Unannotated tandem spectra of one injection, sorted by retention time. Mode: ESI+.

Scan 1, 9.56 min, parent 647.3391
abundant: 216.110 | less abundant: 123.162, 386.040, 433.258 | low abundance: 80.998, 101.975, 111.130, 114.964, 142.127, 158.929, 168.127, 181.134, 184.159, 192.986, 202.045, 221.282, 233.996, 241.048, 242.059, 255.176, 261.239, 298.166, 324.271, 369.175, 373.080, 381.035, 382.293, 416.216, 449.325, 459.287, 464.175, 480.995, 511.391, 515.513, 557.208, 629.258

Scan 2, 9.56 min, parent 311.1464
abundant: 221.085, 239.028 | less abundant: 72.992, 91.081, 225.087 | low abundance: 56.965, 80.950, 83.033, 85.060, 100.914, 123.119, 124.110, 145.070, 147.076, 163.054, 165.007, 202.096, 227.033, 251.075, 252.981

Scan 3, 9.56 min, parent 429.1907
abundant: 98.971, 359.016, 429.196 | less abundant: 72.968, 91.003, 119.071, 133.032, 148.958, 167.057, 203.048, 203.971, 205.018, 340.947 | low abundance: 56.998, 71.041, 75.007, 81.012, 84.056, 102.130, 121.025, 139.000, 140.032, 159.023, 184.157, 184.988, 186.233, 202.105, 208.998, 215.082, 216.108, 225.041, 237.052, 250.180, 265.124, 325.039, 342.940

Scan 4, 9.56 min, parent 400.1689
abundant: 202.033, 221.177, 258.970, 352.192 | less abundant: 81.107, 84.055, 87.989, 101.072, 102.132, 123.085, 143.108, 199.953, 203.046, 214.973, 240.835, 269.123, 284.245 | low abundance: 54.957, 57.005, 71.026, 83.019, 85.096, 103.063, 111.036, 124.105, 145.165, 158.048, 161.953, 163.945, 182.992, 193.157, 213.040, 247.057, 258.252, 285.262, 335.891

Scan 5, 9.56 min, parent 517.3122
abundant: 102.117 | less abundant: 84.090, 123.140, 200.170, 221.156, 225.075, 239.017, 257.208, 295.125, 302.204, 328.325, 384.344, 417.217, 470.265 | low abundance: 80.948, 137.120, 142.008, 164.841, 181.106, 202.075, 227.023, 236.853, 270.865, 285.171, 303.284, 339.098, 375.141, 375.780, 383.739, 385.254, 433.058, 435.248, 449.372, 473.083, 485.344, 499.123

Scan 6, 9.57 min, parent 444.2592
abundant: 203.072 | less abundant: 185.088 | low abundance: 71.005, 86.092, 121.131, 123.118, 139.099, 149.065, 157.080, 167.078, 216.012, 221.119, 222.125, 230.111, 239.068, 240.099, 315.148

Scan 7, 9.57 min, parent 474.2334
abundant: 123.024, 216.108 | less abundant: 81.091, 102.142, 143.067, 159.047, 184.120, 202.097, 217.158, 250.206, 260.050, 261.098, 284.805, 322.168, 346.166, 403.836 | low abundance: 84.020, 99.124, 115.040, 176.107, 215.117, 244.888, 245.255, 284.147, 285.197, 324.238, 332.724, 355.951, 356.325, 356.767, 367.307, 391.740, 392.440, 456.657, 457.139, 463.833

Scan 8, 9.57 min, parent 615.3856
abundant: 216.154 | less abundant: 184.119, 314.217, 371.174, 401.318, 515.150 | low abundance: 100.078, 123.914, 138.177, 140.169, 141.968, 166.139, 170.026, 200.115, 202.159, 218.021, 246.225, 255.041, 278.249, 298.236, 301.070, 316.011, 324.247, 328.070, 357.118, 357.806, 381.178, 400.768, 401.730, 411.744, 416.293, 432.269, 442.178, 454.295, 457.372, 585.898

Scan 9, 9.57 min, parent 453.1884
abundant: 102.068, 123.131 | less abundant: 80.955, 84.079, 86.113, 133.061, 155.156, 156.125, 201.951, 202.257, 211.119, 248.828, 284.977, 299.077, 311.960, 356.971, 395.771, 403.285, 435.049, 435.455 | low abundance: 112.046, 113.113, 143.030, 163.948, 168.194, 215.969, 228.039, 244.056, 250.810, 253.115, 269.981, 313.226, 319.115, 336.196, 345.972, 381.421

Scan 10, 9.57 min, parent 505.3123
abundant: 102.092 | less abundant: 84.109, 86.098, 123.048, 202.023, 216.151, 217.147, 291.200, 312.786, 335.783, 405.040, 405.354, 405.839, 455.390, 458.339, 467.130, 467.488, 469.326 | low abundance: 81.025, 83.070, 138.079, 148.859, 169.056, 169.928, 215.233, 282.961, 299.999, 336.246, 341.235, 358.427, 365.133, 373.064, 379.801, 417.078, 419.039, 454.973

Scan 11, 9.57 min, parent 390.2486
abundant: 102.112, 123.134, 202.053, 285.280 | less abundant: 81.031, 84.093, 124.077, 143.120, 184.211, 193.102, 203.161, 216.113, 335.245 | low abundance: 56.982, 85.012, 99.010, 103.086, 144.140, 145.020, 159.111, 166.098, 169.021, 193.778, 217.174, 228.209, 235.145, 246.141, 250.101, 284.272, 289.934, 290.341, 302.169, 318.365, 318.711, 324.281, 356.407

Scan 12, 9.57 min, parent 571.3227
abundant: 123.091, 202.045, 216.193, 371.231 | less abundant: 284.971, 298.099, 314.119, 317.107, 357.285, 485.290, 499.048 | low abundance: 80.947, 98.894, 99.976, 144.982, 158.085, 158.841, 184.044, 217.109, 284.246, 321.287, 324.275, 331.135, 334.689, 356.937, 392.235, 397.042, 402.973, 442.289, 463.940, 464.419, 518.795, 524.341, 525.964, 560.326, 561.265

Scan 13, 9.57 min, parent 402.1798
abundant: 99.105, 222.092, 225.058, 226.048, 239.047, 240.072, 296.048 | less abundant: 91.019, 100.030, 123.035, 149.046, 150.112, 167.065, 167.986, 197.073, 202.036, 221.041, 227.023, 295.049, 300.085, 314.097 | low abundance: 72.956, 84.094, 102.120, 124.097, 128.993, 171.125, 202.958, 223.028, 228.046, 255.134, 271.167, 281.886, 298.945, 313.209, 329.159

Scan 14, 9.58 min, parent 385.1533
abundant: 225.032, 227.010 | less abundant: 72.961, 91.049, 143.083, 148.999, 166.927, 220.948, 223.058, 226.038, 239.068, 241.146, 255.075, 301.001 | low abundance: 80.982, 99.034, 102.080, 123.084, 149.983, 150.960, 161.967, 169.043, 181.018, 183.012, 193.245, 222.079, 229.076, 239.876, 246.051, 265.082, 282.993, 296.830, 297.175, 298.972, 327.194, 329.063

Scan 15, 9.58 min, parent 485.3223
abundant: 102.059, 184.079 | less abundant: 123.066, 202.117, 284.233, 285.167, 302.198, 385.210 | low abundance: 81.009, 84.061, 95.127, 123.911, 128.095, 140.127, 143.033, 145.026, 159.021, 166.104, 193.154, 215.129, 216.015, 227.179, 228.056, 250.247, 251.003, 311.148, 316.034, 324.027, 332.381, 335.253, 345.178, 346.268, 357.162, 367.091, 422.970, 467.211

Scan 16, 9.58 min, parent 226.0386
abundant: 54.960, 105.083 | less abundant: 81.063 | low abundance: 57.009, 67.091, 68.939, 79.027, 95.029, 97.124, 99.091, 107.079, 109.029, 123.164, 147.077, 151.030, 154.979, 165.052, 179.149, 196.968, 207.085, 209.112, 210.904

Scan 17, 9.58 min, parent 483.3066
abundant: 102.112 | less abundant: 123.154, 182.159, 184.106, 201.985, 383.162, 385.139 | low abundance: 59.031, 80.972, 84.079, 108.947, 120.907, 133.040, 138.160, 140.042, 142.998, 166.080, 191.022, 204.999, 216.038, 240.993, 256.116, 259.997, 297.980, 302.115, 335.185, 343.215, 367.346, 378.981, 409.125, 422.247, 435.411, 437.090, 455.136, 464.975, 465.495

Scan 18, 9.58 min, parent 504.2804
abundant: 102.095, 123.027, 216.051, 334.695, 468.270 | less abundant: 80.978, 84.031, 86.083, 140.164, 142.054, 184.227, 201.829, 202.176, 246.064, 284.227, 290.062, 335.005, 341.209, 360.066, 375.736, 404.131, 454.309, 485.276 | low abundance: 95.016, 124.062, 133.093, 143.089, 158.907, 185.074, 196.870, 243.293, 298.364, 299.075, 347.731, 353.711, 432.976

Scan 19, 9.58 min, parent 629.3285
abundant: 102.011, 123.126, 184.184, 202.089, 246.101, 260.077, 328.188, 371.152, 385.229, 529.377 | less abundant: 84.034, 216.171, 302.101, 429.215, 467.430 | low abundance: 118.969, 127.987, 137.091, 152.037, 239.064, 272.133, 295.061, 327.055, 351.247, 371.736, 372.382, 391.765, 395.209, 406.763, 415.331, 446.110, 472.122, 476.187, 528.373, 565.337, 593.411

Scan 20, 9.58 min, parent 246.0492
abundant: 69.021, 84.055, 99.045, 100.970, 102.075, 115.016 | less abundant: 54.963, 72.930, 83.110, 84.897, 129.025, 145.004, 146.065, 160.083, 161.920, 164.059, 189.050, 202.078, 204.031, 218.043, 227.989 | low abundance: 56.952, 61.932, 86.107, 97.035, 104.002, 106.019, 111.036, 126.138, 130.076, 131.941, 147.046, 187.125, 209.790, 211.186, 216.033

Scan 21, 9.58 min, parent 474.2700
abundant: 216.146, 260.144 | less abundant: 123.112 | low abundance: 81.046, 99.011, 102.035, 114.907, 119.020, 158.999, 175.974, 184.124, 202.047, 203.008, 220.017, 242.004, 245.983, 272.190, 286.004, 342.085

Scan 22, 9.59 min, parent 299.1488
abundant: 281.129 | low abundance: 54.911, 56.975, 69.040, 81.062, 84.092, 85.027, 95.050, 117.035, 123.099, 129.068, 135.047, 145.101, 163.046, 163.930, 164.995, 282.973

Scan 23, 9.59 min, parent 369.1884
abundant: 148.985, 166.993, 298.999 | less abundant: 281.084, 327.083 | low abundance: 72.974, 91.088, 123.085, 202.097, 225.068, 282.816, 283.175

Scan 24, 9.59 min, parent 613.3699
abundant: 102.130, 123.154, 215.934, 216.275, 312.182, 356.166, 356.999, 358.004, 399.229 | less abundant: 81.043, 84.043, 89.095, 113.006, 133.142, 184.109, 185.023, 202.069, 224.013, 228.102, 246.215, 298.183, 301.206, 346.742, 355.004, 369.353, 389.669, 392.236, 462.795, 491.085, 506.389, 513.189, 514.407 | low abundance: 176.847, 198.240, 334.866, 340.105

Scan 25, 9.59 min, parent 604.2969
abundant: 102.061, 202.112, 216.184, 246.144, 360.211, 390.171, 504.233 | less abundant: 80.970, 84.106, 88.994, 99.037, 158.922, 162.019, 184.161, 245.147, 254.868, 258.292, 285.330, 375.726, 412.963, 432.733, 463.369, 464.030, 476.196, 485.239, 568.271 | low abundance: 135.106, 188.987, 197.186, 257.848, 286.169, 386.089, 456.019, 553.994, 564.408, 568.676

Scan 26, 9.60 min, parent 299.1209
abundant: 281.021 | less abundant: 165.104 | low abundance: 56.996, 66.982, 68.944, 81.015, 84.968, 107.025, 115.016, 117.130, 135.089, 162.973, 164.039, 227.099, 281.759, 282.849

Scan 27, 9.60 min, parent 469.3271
abundant: 123.116, 168.144, 369.230, 452.082 | less abundant: 85.997, 128.103, 184.156, 286.077, 451.219 | low abundance: 61.969, 80.939, 113.034, 140.046, 141.927, 144.965, 193.123, 202.004, 234.063, 244.948, 256.228, 284.771, 290.850, 298.008, 302.103, 312.668, 326.838, 329.140, 347.154, 381.278, 387.090, 408.231, 419.275, 422.268, 423.157, 439.373, 450.890

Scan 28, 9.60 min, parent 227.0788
abundant: 54.954 | less abundant: 72.980, 83.063 | low abundance: 57.041, 68.971, 71.062, 81.033, 84.994, 91.006, 95.048, 107.128, 109.002, 121.012, 209.067

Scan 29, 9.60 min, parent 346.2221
abundant: 102.094, 224.053, 247.108 | less abundant: 81.077, 84.024, 99.036, 103.026, 123.955, 143.155, 144.950, 202.024, 203.050, 246.229, 271.148, 329.184 | low abundance: 57.974, 100.057, 109.132, 111.001, 121.127, 140.052, 142.086, 145.948, 146.966, 152.123, 164.990, 189.067, 193.014, 205.913, 212.193, 212.930, 223.228, 229.151, 269.048, 287.286, 302.218

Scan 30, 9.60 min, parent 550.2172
abundant: 216.171, 221.027, 223.035, 224.955, 225.928, 239.137, 239.956, 240.953, 242.074, 339.222, 372.186 | less abundant: 73.051, 81.043, 102.015, 123.074, 138.039, 149.036, 164.075, 202.130, 222.027, 224.156, 228.141, 241.277, 283.134, 284.865, 295.028, 296.041, 297.020, 298.073, 299.077, 300.216, 300.945, 301.956, 370.064, 485.133, 535.232

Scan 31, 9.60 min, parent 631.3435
abundant: 631.344 | less abundant: 216.104, 314.252, 442.179, 549.070, 567.093 | low abundance: 81.071, 84.051, 86.963, 123.095, 158.166, 166.110, 184.958, 202.091, 256.134, 260.002, 284.313, 298.187, 312.157, 313.901, 328.112, 330.270, 371.035, 371.391, 373.206, 392.110, 400.260, 416.269, 416.832, 417.210, 485.072, 498.423, 499.297, 531.094, 613.058, 613.498

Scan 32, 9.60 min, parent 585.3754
abundant: 123.098, 216.051 | less abundant: 102.126, 117.110, 133.060, 183.988, 202.111, 217.160, 284.205, 285.048, 371.320, 372.314, 386.151, 486.352 | low abundance: 68.910, 81.026, 87.004, 95.108, 97.031, 99.020, 101.116, 103.014, 175.057, 216.772, 243.126, 256.096, 324.374, 325.314, 360.269, 371.936, 385.087, 420.197, 463.336, 468.329, 485.388, 531.755

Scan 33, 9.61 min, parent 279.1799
abundant: 148.973 | low abundance: 57.007, 58.920, 60.968, 80.980, 87.081, 133.083

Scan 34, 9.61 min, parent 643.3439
abundant: 216.178, 429.250 | less abundant: 102.127, 123.084, 184.148, 260.222, 298.264, 342.154, 382.371, 543.232 | low abundance: 125.055, 166.085, 182.186, 202.143, 242.103, 284.068, 285.178, 314.378, 315.964, 357.129, 358.082, 367.270, 385.234, 389.158, 428.924, 443.090, 459.170, 485.198, 503.226, 554.957, 557.466, 582.770, 586.281, 597.183, 625.429, 631.468

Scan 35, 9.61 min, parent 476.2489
abundant: 221.071, 225.076, 239.075, 295.043, 299.090, 369.146 | less abundant: 149.036, 166.987, 227.037, 281.052, 313.079 | low abundance: 72.994, 81.097, 84.033, 89.058, 91.094, 100.111, 123.091, 124.101, 133.096, 159.002, 184.107, 202.029, 216.105, 223.077, 238.183, 262.097, 284.087, 284.968, 285.282, 325.761, 334.745, 354.983, 355.311, 375.828, 426.292

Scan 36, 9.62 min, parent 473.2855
abundant: 102.046, 123.142 | less abundant: 81.092, 119.104, 165.014, 184.194, 202.105, 216.166, 217.063, 257.987, 259.245, 373.160 | low abundance: 83.014, 95.099, 99.964, 103.076, 124.056, 125.026, 133.025, 142.976, 156.068, 159.014, 163.002, 192.993, 200.126, 211.041, 251.054, 255.183, 284.254, 301.966, 325.116, 335.143, 426.491, 441.064, 445.881, 455.283

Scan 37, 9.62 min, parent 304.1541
abundant: 182.135 | less abundant: 69.024, 85.054, 99.063, 113.067 | low abundance: 54.924, 56.960, 81.017, 82.052, 84.056, 94.994, 97.107, 99.965, 102.139, 105.080, 121.093, 123.133, 125.121, 142.170, 143.047, 145.004, 150.114, 160.126, 184.982, 201.884, 202.239, 203.084, 204.006, 212.074, 215.063, 234.120, 251.121, 258.133, 276.137, 286.203, 287.091

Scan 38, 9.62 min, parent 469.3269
abundant: 169.116, 184.148, 202.100, 216.186, 453.121 | less abundant: 58.946, 81.015, 84.093, 95.019, 100.099, 103.062, 113.035, 119.089, 124.058, 143.073, 155.085, 168.162, 173.150, 215.200, 217.009, 256.164, 302.361, 330.258, 346.048, 346.391, 356.071, 365.219, 370.057, 452.196, 453.557 | low abundance: 128.075, 144.931, 302.040, 326.130, 356.683, 420.041

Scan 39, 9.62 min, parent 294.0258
abundant: 101.069, 102.133, 144.981, 162.918, 163.943, 202.028, 221.029, 234.103 | less abundant: 56.938, 57.969, 58.947, 62.035, 71.103, 80.957, 86.098, 95.017, 102.892, 124.106, 153.037, 156.918, 161.051, 164.978, 171.004, 203.056, 218.106, 220.042, 228.245, 238.065, 248.082, 252.018, 258.109, 276.118 | low abundance: 85.104, 210.169, 229.835, 236.046

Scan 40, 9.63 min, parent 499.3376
abundant: 102.094, 123.079, 202.084, 216.119 | less abundant: 81.053, 84.087, 124.136, 133.063, 143.095, 184.213, 193.144, 198.180, 284.210, 285.171, 298.196, 392.141 | low abundance: 85.016, 135.012, 137.013, 142.071, 145.064, 159.067, 183.882, 203.055, 234.187, 242.152, 245.213, 295.126, 302.231, 328.127, 356.184, 367.287, 383.353, 384.815, 418.001, 428.281

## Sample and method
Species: Homo sapiens
MS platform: Orbitrap Eclipse
Material: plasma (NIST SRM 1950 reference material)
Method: MS/MS in quadrupole linear ion trap
Dataset: Maximizing MS/MS Acquisition for Lipidomics Using Capillary Separation and Orbitrap Tribrid Mass Spectrometer
Tags: lipidomics, nanoLC, tribrid instrument
